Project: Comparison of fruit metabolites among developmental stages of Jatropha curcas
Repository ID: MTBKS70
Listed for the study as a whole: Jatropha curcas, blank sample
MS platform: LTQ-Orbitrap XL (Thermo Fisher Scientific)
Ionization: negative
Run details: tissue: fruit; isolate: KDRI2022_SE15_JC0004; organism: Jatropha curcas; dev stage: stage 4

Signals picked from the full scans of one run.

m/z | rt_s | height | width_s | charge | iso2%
797.124 | 1392 | 1.3e5 | 7 | 1 | 68
613.131 | 1392 | 1.2e5 | 9 | - | -
485.084 | 1392 | 7.7e4 | 7 | - | -
433.113 | 1392 | 7.6e4 | 12 | - | -
539.055 | 1394 | 7.9e4 | 7 | - | -
639.264 | 1394 | 7.8e4 | 7 | - | -
475.217 | 1396 | 5.6e5 | 9 | 1 | -
393.176 | 1397 | 6.4e5 | 11 | 1 | -
706.269 | 1397 | 8.0e4 | 7 | - | -
519.149 | 1399 | 5.2e5 | 9 | 1 | -
482.040 | 1399 | 3.7e5 | 14 | 2 | -
565.154 | 1399 | 2.6e5 | 7 | - | -
665.243 | 1399 | 2.5e5 | 11 | 1 | -
539.248 | 1399 | 1.4e5 | 9 | - | -
1029.103 | 1399 | 9.1e4 | 23 | - | -
965.086 | 1399 | 7.7e4 | 18 | - | -
1071.092 | 1399 | 7.4e4 | 28 | 1 | -
1129.060 | 1399 | 7.3e4 | 23 | - | -
491.045 | 1401 | 4.7e5 | 14 | 2 | -
738.326 | 1401 | 1.7e5 | 9 | - | -
425.194 | 1401 | 1.1e5 | 11 | - | -
457.022 | 1401 | 7.6e4 | 7 | - | -
568.040 | 1403 | 1.9e5 | 9 | 2 | -
365.144 | 1404 | 1.5e5 | 7 | - | -
377.159 | 1404 | 8.9e4 | 9 | - | -
1161.087 | 1404 | 7.5e4 | 14 | 1 | -
793.290 | 1406 | 3.9e5 | 9 | 1 | -
199.111 | 1406 | 7.6e4 | 21 | - | -
566.168 | 1408 | 8.3e4 | 12 | - | -
579.170 | 1410 | 4.0e5 | 9 | 1 | -
289.082 | 1410 | 1.7e5 | 9 | - | -
245.092 | 1410 | 1.3e5 | 9 | - | -
1043.083 | 1411 | 1.3e5 | 11 | 1 | -
761.264 | 1411 | 9.4e4 | 14 | - | -
967.380 | 1413 | 1.8e5 | 18 | 1 | -
199.112 | 1413 | 8.6e4 | 63 | - | -
658.205 | 1415 | 1.2e5 | 7 | 1 | -
575.117 | 1415 | 7.4e4 | 7 | - | -
345.170 | 1417 | 1.7e5 | 7 | - | -
710.294 | 1417 | 1.0e5 | 9 | - | -
391.139 | 1417 | 7.8e4 | 11 | - | -
619.237 | 1418 | 5.1e5 | 14 | 1 | -
505.043 | 1418 | 8.1e4 | 16 | - | -
573.232 | 1420 | 2.9e5 | 12 | 1 | -
268.961 | 1420 | 7.4e4 | 26 | - | -
1011.092 | 1422 | 2.1e5 | 19 | 1 | -
393.191 | 1422 | 2.0e5 | 9 | - | -
922.341 | 1422 | 7.9e4 | 21 | - | -
415.196 | 1424 | 1.6e5 | 9 | - | -
171.066 | 1424 | 1.4e5 | 12 | - | -
518.086 | 1424 | 1.0e5 | 9 | 2 | -
720.315 | 1426 | 4.5e5 | 9 | 1 | -
591.175 | 1426 | 2.9e5 | 9 | 1 | 50
565.191 | 1426 | 1.8e5 | 9 | - | -
407.183 | 1427 | 3.0e5 | 9 | - | -
434.202 | 1427 | 1.5e5 | 9 | - | -
409.180 | 1427 | 1.1e5 | 9 | - | -
601.154 | 1427 | 1.1e5 | 9 | 1 | -
435.128 | 1427 | 8.6e4 | 7 | - | -
793.290 | 1431 | 3.5e5 | 11 | 1 | -
455.212 | 1433 | 3.4e5 | 11 | - | -
279.090 | 1434 | 4.2e5 | 9 | - | -
439.066 | 1434 | 1.2e5 | 9 | - | -
391.139 | 1434 | 8.3e4 | 9 | - | -
756.249 | 1434 | 7.5e4 | 14 | - | -
113.024 | 1436 | 3.8e5 | 105 | - | -
451.040 | 1436 | 3.0e5 | 14 | 2 | -
663.191 | 1436 | 7.5e4 | 12 | - | -
163.040 | 1438 | 2.6e5 | 11 | - | -
460.045 | 1438 | 1.2e5 | 14 | 2 | -
447.092 | 1438 | 7.7e4 | 16 | - | -
453.055 | 1440 | 2.0e5 | 11 | 2 | -
907.119 | 1440 | 2.0e5 | 7 | 1 | -
531.149 | 1440 | 1.4e5 | 9 | - | -
384.078 | 1441 | 3.2e5 | 386 | - | -
386.075 | 1441 | 9.3e4 | 53 | - | -
631.238 | 1441 | 8.3e4 | 5 | - | -
415.102 | 1443 | 6.7e5 | 9 | 1 | -
427.160 | 1443 | 1.9e5 | 9 | - | -
455.212 | 1445 | 3.6e5 | 9 | 1 | -
929.365 | 1445 | 2.4e5 | 9 | 1 | -
747.285 | 1445 | 1.5e5 | 9 | - | -
450.993 | 1445 | 1.1e5 | 14 | - | -
409.207 | 1447 | 7.2e4 | 7 | - | -
479.190 | 1448 | 1.3e5 | 9 | - | -
361.186 | 1448 | 8.9e4 | 14 | - | -
183.030 | 1450 | 3.1e5 | 19 | - | -
617.113 | 1450 | 8.9e4 | 9 | 1 | -
466.027 | 1454 | 1.6e5 | 10 | 2 | -
523.023 | 1454 | 1.0e5 | 10 | - | -
663.584 | 1454 | 7.8e4 | 9 | - | -
531.010 | 1454 | 7.4e4 | 14 | - | -
1015.043 | 1455 | 6.1e5 | 10 | 1 | 28
507.018 | 1455 | 1.9e5 | 12 | 2 | -
467.035 | 1455 | 1.4e5 | 10 | - | -
761.264 | 1455 | 1.1e5 | 12 | - | -
1328.177 | 1455 | 1.1e5 | 14 | 1 | -
1199.036 | 1455 | 7.8e4 | 10 | - | -
512.033 | 1455 | 7.7e4 | 12 | - | -
961.055 | 1457 | 2.5e5 | 10 | 1 | 15
599.014 | 1457 | 1.9e5 | 12 | 2 | -
381.191 | 1457 | 7.7e4 | 9 | - | -
979.026 | 1457 | 7.3e4 | 10 | - | -
904.193 | 1459 | 1.1e5 | 9 | 2 | -
667.259 | 1461 | 3.3e5 | 11 | 1 | -
303.050 | 1461 | 3.3e5 | 11 | 1 | -
405.176 | 1461 | 8.1e4 | 9 | - | -
673.211 | 1464 | 1.3e5 | 9 | - | -
683.145 | 1468 | 3.3e5 | 9 | 1 | -
529.191 | 1468 | 2.5e5 | 9 | 1 | -
481.134 | 1468 | 2.4e5 | 9 | - | -
361.186 | 1468 | 1.6e5 | 7 | - | -
407.024 | 1468 | 1.5e5 | 9 | - | -
435.128 | 1468 | 8.5e4 | 7 | - | -
755.108 | 1470 | 7.0e5 | 9 | 1 | -
907.118 | 1470 | 3.1e5 | 11 | 1 | -
670.197 | 1470 | 1.8e5 | 9 | - | -
377.050 | 1470 | 1.7e5 | 7 | - | -
1012.095 | 1470 | 1.2e5 | 37 | - | -
476.058 | 1470 | 8.8e4 | 9 | - | -
845.322 | 1470 | 7.6e4 | 23 | 1 | -
601.227 | 1471 | 4.1e5 | 9 | 1 | -
495.222 | 1471 | 1.5e5 | 9 | - | -
633.253 | 1471 | 8.9e4 | 7 | - | -
747.285 | 1473 | 9.0e4 | 11 | - | -
649.212 | 1475 | 2.1e5 | 9 | 1 | -
793.290 | 1475 | 1.4e5 | 7 | 1 | -
417.212 | 1475 | 1.3e5 | 11 | - | -
437.053 | 1477 | 2.4e5 | 7 | 1 | -
321.024 | 1477 | 9.4e4 | 14 | - | -
1131.077 | 1478 | 8.3e4 | 14 | 1 | -
1161.088 | 1480 | 8.7e4 | 18 | - | -
580.040 | 1480 | 8.4e4 | 18 | 2 | -
565.035 | 1482 | 1.0e5 | 16 | - | -
505.227 | 1482 | 7.5e4 | 7 | - | -
603.243 | 1484 | 4.8e5 | 9 | 1 | -
631.238 | 1484 | 1.3e5 | 9 | - | -
952.351 | 1484 | 1.0e5 | 9 | 1 | -
639.219 | 1484 | 9.2e4 | 7 | - | -
649.248 | 1485 | 6.2e5 | 9 | 1 | 7
907.118 | 1485 | 3.5e5 | 11 | 1 | -
581.185 | 1485 | 1.3e5 | 11 | - | -
279.123 | 1485 | 1.0e5 | 7 | - | -
851.295 | 1485 | 7.5e4 | 9 | - | -
339.217 | 1487 | 5.5e5 | 11 | 1 | -
1011.092 | 1487 | 2.3e5 | 41 | - | -
713.155 | 1487 | 1.7e5 | 7 | - | -
433.053 | 1487 | 1.1e5 | 12 | - | -
627.609 | 1487 | 1.1e5 | 7 | - | -
460.072 | 1487 | 1.0e5 | 11 | - | -
746.184 | 1487 | 9.8e4 | 9 | - | -
601.227 | 1489 | 1.4e5 | 11 | - | -
791.274 | 1491 | 1.9e5 | 9 | 1 | -
493.227 | 1491 | 1.1e5 | 12 | - | -
133.014 | 1498 | 3.6e5 | 408 | - | -
244.985 | 1500 | 7.2e5 | 41 | 1 | -
115.004 | 1501 | 7.4e4 | 16 | - | -
437.053 | 1503 | 2.2e5 | 9 | - | -
650.252 | 1503 | 1.4e5 | 12 | - | -
475.217 | 1507 | 8.0e4 | 7 | - | -
756.248 | 1507 | 7.5e4 | 12 | - | -
180.989 | 1508 | 4.6e5 | 41 | - | -
633.253 | 1508 | 1.2e5 | 7 | - | -
679.258 | 1508 | 1.1e5 | 11 | - | -
199.109 | 1510 | 7.8e4 | 26 | - | -
193.035 | 1512 | 2.6e5 | 215 | - | -
705.274 | 1512 | 7.5e4 | 11 | - | -
649.212 | 1514 | 1.6e5 | 9 | - | -
249.031 | 1514 | 8.6e4 | 11 | - | -
493.227 | 1515 | 7.4e4 | 14 | - | -
509.201 | 1517 | 5.1e5 | 9 | 1 | -
609.217 | 1517 | 2.9e5 | 9 | 1 | -
603.243 | 1519 | 2.4e5 | 11 | 1 | -
791.274 | 1519 | 1.4e5 | 9 | 1 | -
208.054 | 1519 | 1.1e5 | 71 | - | -
821.285 | 1519 | 8.7e4 | 7 | - | -
952.350 | 1519 | 7.4e4 | 19 | - | -
199.106 | 1522 | 7.4e4 | 18 | - | -
535.274 | 1528 | 3.2e5 | 11 | 1 | -
551.212 | 1530 | 1.2e5 | 11 | - | -
475.217 | 1530 | 8.0e4 | 11 | - | -
515.248 | 1531 | 4.0e5 | 11 | 1 | -
913.347 | 1533 | 9.2e4 | 11 | 1 | -
187.097 | 1537 | 3.8e5 | 11 | 1 | -
977.051 | 1537 | 1.9e5 | 23 | 1 | -
488.022 | 1537 | 1.3e5 | 18 | 2 | -
505.227 | 1540 | 1.6e5 | 19 | 1 | -
743.253 | 1542 | 7.3e4 | 9 | - | -
415.102 | 1544 | 9.5e4 | 7 | - | -
496.074 | 1544 | 8.0e4 | 7 | - | -
113.024 | 1545 | 3.1e5 | 113 | - | -
408.165 | 1545 | 2.1e5 | 11 | - | -
197.082 | 1545 | 1.1e5 | 11 | - | -
699.217 | 1545 | 9.4e4 | 79 | - | -
797.300 | 1545 | 8.1e4 | 26 | 1 | -
655.259 | 1545 | 7.5e4 | 7 | - | -
694.278 | 1547 | 1.1e5 | 11 | 1 | -
601.118 | 1549 | 1.7e5 | 12 | - | -
641.243 | 1549 | 1.2e5 | 7 | - | -
481.069 | 1552 | 1.2e5 | 11 | 2 | -
